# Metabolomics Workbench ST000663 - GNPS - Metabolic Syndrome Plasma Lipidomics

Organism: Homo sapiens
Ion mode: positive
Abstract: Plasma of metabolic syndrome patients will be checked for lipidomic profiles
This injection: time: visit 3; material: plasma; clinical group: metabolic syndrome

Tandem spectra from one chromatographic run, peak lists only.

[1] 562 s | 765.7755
#Peak m/z,Rel. Int.
88.1129,32
102.1293,16
465.3905,44
466.3914,27
467.4002,35
468.4088,34
469.4167,16
491.3980,15
509.3659,14
519.4314,25
520.4355,25
522.4474,14
546.4606,22
547.4573,28
548.4581,13
548.4766,20
549.4724,13
550.4781,19
575.4984,15
579.5332,13
580.5383,37
599.4965,26
603.5163,16
604.5277,50
660.6633,22
730.6273,14
748.6417,29
765.7775,100

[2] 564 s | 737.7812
#Peak m/z,Rel. Int.
239.2359,1
437.3623,13
438.3615,16
439.3757,2
440.3762,2
450.2871,1
451.3574,1
463.3743,18
464.3799,29
465.3905,3
466.3946,4
492.4102,3
495.4345,2
496.4433,3
519.4377,1
520.4415,3
522.4579,3
524.4738,2
549.4854,6
550.4872,19
576.5028,2
577.5146,21
578.5176,100
579.5275,2
702.5686,3
720.5976,5
735.2897,1
737.7734,1

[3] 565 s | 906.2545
#Peak m/z,Rel. Int.
221.0821,4
265.0155,1
266.9970,1
281.0475,4
295.1033,1
299.0599,1
341.0151,5
355.0690,12
359.0231,1
369.1207,1
415.0334,1
429.0884,17
489.0558,1
503.0929,1
503.1107,1
563.0811,1
577.1375,1
608.4987,1
651.1402,2
889.2208,2
893.7165,2
903.3156,1
906.2528,100

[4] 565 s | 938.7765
#Peak m/z,Rel. Int.
575.4985,4
577.5131,8
589.4713,2
591.4996,5
593.4532,2
593.4926,1
601.5205,6
613.4907,1
615.4864,1
617.5217,4
619.4731,2
619.4960,2
621.4903,3
623.5198,3
625.5138,4
639.4964,9
641.4929,2
643.4698,2
647.5043,1
651.5233,1
665.5082,6
788.6552,1
878.6196,2
903.7320,14
921.7441,12
921.7866,3
935.6958,2
938.7685,100

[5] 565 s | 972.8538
#Peak m/z,Rel. Int.
60.0830,1
102.1279,12
467.3695,2
582.5063,1
605.5508,1
641.3083,1
675.3681,1
830.6361,1
847.5334,1
865.5507,1
877.5654,1
895.6373,1
907.6089,1
912.5712,2
912.6224,1
937.6530,1
937.6957,1
937.7301,1
955.7178,1
969.7557,1
972.8481,100

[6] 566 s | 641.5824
#Peak m/z,Rel. Int.
83.0896,4
163.1470,4
233.2223,7
243.2135,9
251.1725,7
309.2810,40
310.2828,28
369.3506,100
606.5483,6
624.5961,26
641.5747,4

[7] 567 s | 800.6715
#Peak m/z,Rel. Int.
167.0272,3
184.0712,6
262.2532,2
264.2705,21
391.2849,5
392.2874,6
393.2924,3
489.3925,2
491.4006,4
493.4134,9
501.3880,2
502.5025,15
503.3953,7
505.4224,2
515.4140,3
520.4986,3
543.4374,2
557.4564,4
571.4736,2
573.4921,2
599.4970,14
601.5084,3
782.5475,3
782.5719,5
782.5982,6
782.7360,100
783.6455,9
800.6703,73

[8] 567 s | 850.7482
#Peak m/z,Rel. Int.
184.0705,12
281.0679,9
547.3381,16
549.4701,14
551.4619,72
555.4446,7
563.5014,31
565.4756,9
577.4808,67
577.5095,42
583.4974,7
591.4660,9
591.5026,12
730.4368,9
763.5851,33
768.6042,10
768.6220,10
799.6268,13
815.6401,27
815.6642,21
815.6938,20
817.6391,32
832.7053,18
832.7522,16
833.6548,28
833.6929,38
833.7469,9
850.7380,100

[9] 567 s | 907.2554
#Peak m/z,Rel. Int.
59.0616,3
59.0740,2
88.1110,2
184.0753,5
221.0837,7
221.0935,2
281.0566,2
341.0169,5
355.0684,9
356.0662,6
356.0816,3
429.0800,2
429.0892,6
429.0985,2
430.0896,10
576.5109,1
577.4991,5
579.5172,1
604.5287,1
607.4877,13
869.6893,6
869.7413,4
871.7445,4
871.7778,1
889.6704,4
890.2303,4
907.2535,100

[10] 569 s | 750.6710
#Peak m/z,Rel. Int.
88.1132,21
451.3792,2
453.3910,4
465.3923,1
477.3895,4
479.4049,3
491.4070,1
493.4235,1
505.4188,1
507.4412,1
519.4413,1
521.4581,1
533.4616,1
535.4619,1
549.4889,2
561.4787,1
575.4971,4
589.5183,1
748.2596,1
750.6697,100

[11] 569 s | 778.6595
#Peak m/z,Rel. Int.
209.0124,3
221.0463,10
237.0420,8
239.0590,3
243.0141,2
253.0388,3
355.0675,2
367.3457,2
461.2909,5
473.3288,17
479.3090,6
479.4024,6
480.4141,4
481.4136,4
489.3131,3
491.3361,19
506.4229,5
507.3407,4
560.4689,4
561.4678,3
602.5178,4
713.5714,3
725.6133,6
731.6149,2
743.6183,83
760.6398,2
761.6339,23
778.6678,100

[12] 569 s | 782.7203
#Peak m/z,Rel. Int.
88.1134,35
184.0732,54
264.2668,4
495.4348,6
495.4574,3
509.4045,3
521.4545,4
523.4647,7
551.5032,40
577.5243,2
599.4884,2
599.5161,3
723.4673,3
723.4930,3
723.5157,5
724.6736,3
747.6202,4
765.6360,3
782.7166,100

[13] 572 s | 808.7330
#Peak m/z,Rel. Int.
88.1129,26
184.0730,11
265.2510,1
521.4540,8
523.4734,4
537.4294,1
547.4658,1
549.4844,14
551.5041,1
575.6636,2
577.5137,77
603.5219,1
605.5380,1
625.5149,3
731.4304,1
749.4974,6
750.6307,1
773.6057,2
791.6351,2
791.7018,2
808.7234,100

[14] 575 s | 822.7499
#Peak m/z,Rel. Int.
60.0837,2
88.1109,1
100.1121,1
102.1281,29
102.8596,1
184.0705,4
239.0396,1
521.4310,2
577.5363,1
591.5225,2
763.4918,2
763.5893,1
787.6298,4
787.6810,2
805.6122,1
805.6603,3
822.7410,100

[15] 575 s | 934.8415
#Peak m/z,Rel. Int.
88.1126,28
337.2762,3
339.2856,9
589.4819,3
599.4984,3
605.5535,4
613.4808,14
615.4940,7
621.4915,2
623.4991,100
625.5126,48
647.4833,3
770.6190,4
881.7523,2
899.7407,2
899.7947,3
917.7190,40

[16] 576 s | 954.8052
#Peak m/z,Rel. Int.
88.1118,9
184.0720,1
577.5176,1
623.5073,8
655.5389,1
780.5339,2
796.6264,1
796.6642,4
847.5430,4
847.6243,2
869.6548,11
869.7194,5
872.6558,6
891.6773,1
896.6699,8
896.7333,2
937.6500,2
937.7451,2
951.7457,1
954.7978,100

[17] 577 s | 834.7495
#Peak m/z,Rel. Int.
81.0713,1
88.0742,1
88.1135,26
184.0740,3
519.4478,1
521.4576,4
523.4684,3
535.3306,1
535.4289,1
547.4686,6
549.4853,10
561.3342,1
561.3469,1
561.4447,2
563.4682,1
573.4846,1
575.4993,24
577.5115,4
603.5297,17
605.5220,1
651.5276,1
775.5304,1
817.7020,2
832.0448,1
834.7405,100

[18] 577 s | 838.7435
#Peak m/z,Rel. Int.
184.0734,13
293.2249,16
311.2377,13
493.4178,100
517.4221,12
519.4382,16
523.4666,25
543.4301,18
547.4691,25
551.4998,58
565.4301,32
565.4741,71
571.4727,40
573.4879,16
575.4985,22
577.5139,68
579.5176,13
593.4973,12
595.4576,14
599.4905,17
623.4977,48
761.5068,33
761.5287,13
773.5303,37
803.5773,22
809.5354,10
821.6727,40
821.6970,11

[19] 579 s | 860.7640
#Peak m/z,Rel. Int.
88.1136,28
339.2907,1
519.4417,1
547.4677,7
549.4813,16
561.3417,1
561.4360,1
561.4545,1
573.4822,8
573.6480,1
575.4998,15
577.5187,1
587.4662,1
589.4763,1
599.4969,1
601.5182,13
603.5310,2
615.4868,1
759.5596,2
825.6904,1
843.7021,4
857.9554,1
860.7581,100

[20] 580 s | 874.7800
#Peak m/z,Rel. Int.
102.1286,40
184.0738,2
562.4954,2
563.5012,2
565.5027,1
573.4957,1
575.3883,1
575.4831,1
575.5024,3
576.4806,1
576.5040,1
577.5070,6
578.5359,1
590.4782,1
599.4985,1
601.5190,2
617.4854,1
779.5211,1
786.5845,1
786.6171,2
786.6714,1
787.6053,13
787.6511,1
857.6543,1
857.6894,2
857.7214,1
871.6652,4
874.7781,100

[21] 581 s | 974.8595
#Peak m/z,Rel. Int.
88.1149,2
100.1153,2
102.1285,26
135.1140,2
202.1095,2
572.4907,2
597.4982,2
598.4837,11
603.5219,4
820.5909,4
889.6830,3
957.6971,3
974.8676,100

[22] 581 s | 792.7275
#Peak m/z,Rel. Int.
491.4072,9
492.4100,23
493.4174,46
494.4269,77
495.4303,84
496.4425,39
497.4450,28
517.4228,11
518.4260,39
519.4319,53
520.4421,46
521.4426,53
522.4555,11
523.4576,13
545.4535,7
546.4551,26
547.4604,36
548.4727,12
549.4760,17
573.4865,14
574.4882,60
575.4911,100
576.5038,30
577.5063,47
602.5181,12
603.5226,20
757.6517,11
775.6696,37

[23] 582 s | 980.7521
#Peak m/z,Rel. Int.
281.0502,1
291.2310,8
347.2561,2
355.0695,1
429.0856,2
503.1068,2
655.4895,12
821.6548,2
822.6608,1
963.7210,100
980.7483,20

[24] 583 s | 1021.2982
#Peak m/z,Rel. Int.
59.0632,3
88.1139,1
102.1294,2
602.5909,1
630.6103,2
765.6483,2
822.6463,3
845.6617,1
985.6954,4
1002.8643,2
1002.8911,4
1002.9402,4
1021.2946,100

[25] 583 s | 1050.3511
#Peak m/z,Rel. Int.
88.1133,18
125.0025,3
184.0731,100
767.6346,18
793.6519,17
1031.8970,6
1046.5305,6
1050.3445,69

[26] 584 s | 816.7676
#Peak m/z,Rel. Int.
163.1478,1
183.1745,2
243.2105,2
245.2258,2
257.2104,3
261.2215,6
263.2371,5
285.2438,1
311.2578,1
317.2463,2
337.2726,3
339.2891,1
493.4225,2
517.4236,29
519.4382,100
521.4546,54
525.4661,1
543.4394,10
545.4546,29
547.4709,11
571.4705,25
573.4860,17
575.5021,3
599.5007,90
601.5170,9
781.6686,9
799.6781,50
814.0840,3

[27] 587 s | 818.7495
#Peak m/z,Rel. Int.
261.2207,8
262.2249,8
517.4223,9
518.4275,26
519.4333,49
520.4409,59
521.4485,100
522.4577,100
523.4594,93
544.4410,17
545.4479,28
546.4564,28
547.4599,40
548.4702,11
549.4785,14
572.4724,27
573.4767,47
574.4869,17
575.4921,26
576.5006,8
577.5057,11
599.5001,10
600.5031,43
601.5060,74
602.5150,10
603.5222,13
783.6703,15
801.6807,80

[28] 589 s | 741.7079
#Peak m/z,Rel. Int.
95.0859,1
183.1730,2
211.2028,1
239.2345,2
240.2383,1
439.3760,5
440.3803,5
466.9015,1
467.4061,62
468.4101,100
495.4373,34
496.4407,82
523.4684,40
524.4717,90
551.5021,8
552.5017,24
580.5424,1
644.4929,1
739.2891,2

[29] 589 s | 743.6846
#Peak m/z,Rel. Int.
113.1324,1
184.0744,1
184.1789,2
212.2338,1
440.3672,3
442.3864,5
467.3869,2
467.4080,10
468.4053,22
468.4339,1
469.4124,20
470.4106,16
495.4272,1
495.4444,9
496.4397,17
497.4472,19
498.4525,11
523.4645,6
523.4919,1
524.4671,16
525.4748,17
526.4760,29
552.5131,3
553.5165,3
554.5131,8
602.5015,2
743.6789,100

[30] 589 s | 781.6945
#Peak m/z,Rel. Int.
59.0625,7
59.0727,1
59.0828,1
184.0694,5
184.0806,5
480.4183,4
521.4274,6
578.5197,4
598.4897,5
721.4472,2
722.4862,9
746.6057,13
746.6428,4
781.6925,100

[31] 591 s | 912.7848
#Peak m/z,Rel. Int.
88.1132,7
339.2887,1
575.4990,2
599.4992,3
601.5142,100
603.5297,19
613.4810,5
615.4943,3
877.7231,2
895.7296,23

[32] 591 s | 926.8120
#Peak m/z,Rel. Int.
60.0845,1
88.1124,1
102.1284,37
184.0722,1
430.3664,1
547.4620,1
575.5025,1
601.5132,8
603.5308,1
615.5143,1
646.4782,1
908.8088,3
909.6910,4
909.7493,1
926.8065,100

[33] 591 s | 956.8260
#Peak m/z,Rel. Int.
88.1128,9
102.1296,1
161.1334,1
182.1866,1
597.4975,1
609.4665,2
610.4886,1
611.5086,2
621.4836,2
623.4872,2
635.4777,1
635.5300,1
657.5471,2
671.4955,1
697.4964,1
797.6603,2
798.6622,9
814.4682,1
873.6747,1
874.6865,18
874.7408,1
898.7029,4
921.7075,1
924.7736,1
939.7090,1
939.7638,4
953.7569,2
956.8140,100

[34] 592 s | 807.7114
#Peak m/z,Rel. Int.
59.0633,13
184.0731,7
185.0770,1
467.4119,4
493.4247,5
495.4379,4
508.4492,1
509.4553,2
511.4582,1
521.4455,3
521.4679,1
523.4815,1
535.4545,1
536.4673,1
548.4711,1
549.4851,6
562.4985,1
564.5220,1
577.5199,3
578.5045,1
747.5212,1
748.4940,1
772.6412,1
790.6378,1
790.6832,1
804.9714,1
807.7101,100

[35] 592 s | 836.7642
#Peak m/z,Rel. Int.
88.1130,31
184.0728,1
313.2733,1
521.4540,1
523.4686,7
549.4826,13
551.4988,9
563.4648,2
575.4985,5
577.5167,16
579.5249,1
605.5452,4
819.6259,1
819.7015,3
834.0369,1
834.0578,1
836.7611,100

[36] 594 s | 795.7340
#Peak m/z,Rel. Int.
264.2375,3
493.4237,3
494.4244,21
495.4312,45
496.4379,81
497.4449,95
498.4468,61
519.4380,13
520.4400,47
521.4445,89
522.4484,88
523.4601,37
524.4608,29
547.4722,6
548.4717,22
549.4766,41
550.4779,46
551.4977,9
552.4879,9
575.4988,8
576.5040,38
577.5048,90
578.5101,100
579.5245,7
580.5183,4
606.5303,4
778.6852,6
793.1261,4

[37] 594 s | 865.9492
#Peak m/z,Rel. Int.
88.1134,100
89.1167,35
89.8829,5
547.4772,5
548.4694,8
550.4924,17
551.4965,17
552.5024,19
553.4763,5
553.5082,11
554.5178,7
575.5065,9
576.5070,17
577.5073,28
578.5162,41
579.5145,22
580.5167,7
580.5482,6
591.4885,12
592.4916,17
605.5267,6
606.5276,14
764.5997,16
797.6564,10
830.7231,5
848.7379,9
848.7744,4
861.7635,5

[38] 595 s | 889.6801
#Peak m/z,Rel. Int.
88.1138,100
89.1159,10
184.0717,3
496.4631,4
519.4269,3
519.4719,3
573.4847,6
574.4811,3
575.5046,14
576.4963,20
577.5137,7
578.5233,3
601.5128,20
602.5159,46
604.5170,4
604.5380,12
788.6129,10
872.7451,14
886.7821,5

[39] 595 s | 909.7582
#Peak m/z,Rel. Int.
59.0635,7
243.2091,1
261.2231,2
263.2398,1
265.2389,1
335.2507,1
337.2655,2
523.4468,1
573.4900,1
589.5142,1
595.4657,3
597.4778,17
599.4929,16
601.5087,3
604.5249,1
623.5023,1
649.5106,2
808.5804,1
824.6689,1
824.6805,1
824.6952,1
859.7025,1
877.7087,3
892.6293,2
892.7086,2
894.7371,1
906.8163,1
909.7559,100

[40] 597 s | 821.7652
#Peak m/z,Rel. Int.
263.2356,4
264.2406,4
519.4367,15
520.4391,32
521.4465,81
522.4534,99
523.4595,100
524.4615,74
525.4771,4
545.4506,7
546.4602,15
547.4603,42
548.4682,40
549.4742,45
550.4793,35
551.4949,4
573.4852,10
574.4855,17
575.4930,49
576.4954,45
577.5047,19
578.5068,16
601.5135,13
602.5200,23
603.5198,63
604.5225,65
786.6949,5
804.7034,28

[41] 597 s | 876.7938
#Peak m/z,Rel. Int.
60.0834,1
74.0987,1
88.1120,2
102.1285,51
184.0719,2
520.4451,1
521.4531,2
523.4647,2
548.4770,1
549.4773,1
550.4719,2
575.4972,8
576.4824,1
576.5284,2
577.4926,2
577.5350,1
579.4980,1
589.5129,2
589.5406,1
601.5177,4
603.5198,3
604.5291,2
789.6188,6
858.8140,3
859.6567,2
859.7157,5
873.8544,1
876.7905,100

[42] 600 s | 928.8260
#Peak m/z,Rel. Int.
60.0833,1
102.1288,68
577.5132,2
911.7244,5
925.8431,1
928.8251,100

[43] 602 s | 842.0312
#Peak m/z,Rel. Int.
88.1141,50
184.0776,36
544.5408,87
553.5058,100
554.4974,25
582.5316,13
603.5405,13

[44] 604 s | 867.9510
#Peak m/z,Rel. Int.
88.1125,100
89.1155,41
90.1223,7
116.1417,40
173.1493,9
184.0688,19
264.2726,6
547.4705,27
550.4819,24
552.4980,27
578.5140,76
579.5171,17
580.5112,33
580.5288,64
594.5193,54
606.5377,11
780.5428,61
780.5750,19
780.6026,19
849.6940,47
850.6981,47
850.7722,27

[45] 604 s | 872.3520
#Peak m/z,Rel. Int.
243.2098,3
261.2206,7
262.2234,4
263.2357,3
313.2715,3
314.2751,2
337.2715,4
338.2747,2
548.4713,2
571.4686,9
572.4714,19
573.4839,50
574.4872,100
575.4984,47
576.5022,89
577.5081,4
578.5187,2
597.4831,29
598.4866,67
599.4980,22
600.5024,47
601.5095,5
602.5187,8
626.5194,2
836.7136,10
854.7250,66
855.7268,3
868.9481,4

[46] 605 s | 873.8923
#Peak m/z,Rel. Int.
261.2202,4
262.2231,5
263.2303,4
264.2387,3
314.2749,3
337.2724,2
338.2761,3
339.2768,3
572.4705,7
573.4772,24
574.4863,53
575.4917,85
576.4971,100
577.5067,67
578.5096,54
597.4808,5
598.4858,27
599.4916,54
600.4964,66
601.5053,31
602.5114,29
603.5250,6
604.5273,6
786.5905,3
838.7208,13
855.7243,3
856.7326,90
870.9386,3

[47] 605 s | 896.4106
#Peak m/z,Rel. Int.
261.2200,2
263.2355,3
337.2720,2
339.2872,1
549.4843,8
550.4874,13
573.4849,3
574.4868,2
575.4988,2
576.5029,3
596.4714,1
597.4832,30
599.4997,100
600.5052,1
601.5146,33
621.4827,1
622.4890,3
623.4948,2
624.5034,2
625.5118,2
650.5133,2
861.7299,4
878.7210,3
879.7361,38

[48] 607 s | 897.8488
#Peak m/z,Rel. Int.
243.2104,3
261.2215,8
262.2245,4
263.2367,5
337.2733,6
338.2765,4
339.2896,5
340.2920,3
573.4844,4
574.4885,8
575.4991,5
576.5037,8
597.4850,44
598.4886,70
599.5002,66
600.5026,94
601.5163,52
602.5188,76
603.5295,3
604.5347,5
623.5001,4
624.5040,8
625.5143,4
626.5184,9
862.7322,17
879.7368,3
880.7410,100
894.8831,7

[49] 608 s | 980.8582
#Peak m/z,Rel. Int.
60.0844,1
102.1288,50
291.2313,1
576.5063,1
587.5037,1
599.4960,1
601.5089,1
655.4904,2
963.7275,11
977.7429,1
980.8555,100

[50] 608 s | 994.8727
#Peak m/z,Rel. Int.
88.1133,65
89.1144,10
116.1436,100
429.3728,10
430.3829,37
445.3672,52
517.4868,10
523.4591,3
533.4705,10
549.4850,8
575.5105,11
583.4843,4
597.4832,4
598.4921,4
599.4943,8
600.4987,4
601.5198,6
602.5013,5
649.5190,4
820.7311,13
826.6813,6
889.7290,11
907.7407,34
941.6525,3
977.6404,9
977.6921,5
977.7873,6
991.6756,8

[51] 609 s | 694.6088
#Peak m/z,Rel. Int.
123.1191,1
153.0953,2
155.0115,2
191.1759,2
205.1231,1
219.1442,1
485.3929,5
579.5302,100
677.5941,8
694.6063,14
